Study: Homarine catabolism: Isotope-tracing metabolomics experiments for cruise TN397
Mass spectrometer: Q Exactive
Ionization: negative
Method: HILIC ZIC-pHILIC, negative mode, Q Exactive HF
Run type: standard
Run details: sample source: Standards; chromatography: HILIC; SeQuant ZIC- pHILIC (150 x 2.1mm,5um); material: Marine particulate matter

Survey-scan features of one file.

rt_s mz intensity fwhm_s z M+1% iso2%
1433 124.0224 6.0e4 9 - - -
1433 151.0253 5.8e4 10 - - -
1433 93.0002 5.1e4 16 - - -
1433 126.0550 4.9e4 6 - - -
1433 197.0675 4.8e4 8 - - -
1434 94.9920 3.2e5 64 - - -
1434 158.0158 6.0e4 7 - - -
1434 75.0188 6.0e4 10 - - -
1434 99.9880 5.3e4 14 - - -
1435 140.0344 6.7e4 53 - - -
1435 112.0223 4.6e4 21 - - -
1435 151.0141 4.5e4 16 - - -
1436 217.0727 8.0e4 57 - - -
1438 76.9902 5.1e5 16 - - -
1438 108.0080 3.9e4 7 - - -
1438 176.0822 3.8e4 5 - - -
1439 61.0368 7.4e4 29 - - -
1439 126.0663 4.7e4 15 - - -
1439 131.0449 4.3e4 11 - - -
1440 82.0399 5.0e5 5 - - -
1440 61.0015 2.4e5 6 - - -
1440 143.0355 5.0e4 7 - - -
1440 132.0293 3.9e4 6 - - -
1441 61.0272 1.0e5 22 - - -
1442 168.0772 8.3e4 39 - - -
1442 137.0711 3.8e4 6 - - -
1443 129.0911 1.2e5 77 - - -
1443 61.0040 7.5e4 10 - - -
1443 127.0391 5.7e4 6 - - -
1443 208.0725 4.8e4 6 - - -
1443 172.9763 4.6e4 8 - - -
1443 117.0032 3.9e4 15 - - -
1444 139.0616 4.5e4 9 - - -
1444 223.0834 4.2e4 9 - - -
1445 151.0253 4.2e4 6 - - -
1445 220.0838 5.3e4 10 - - -
1446 208.9497 5.9e4 11 - - -
1447 76.9902 5.2e5 48 - - -
1447 222.9297 7.6e4 121 - - -
1447 114.0298 7.1e4 46 - - -
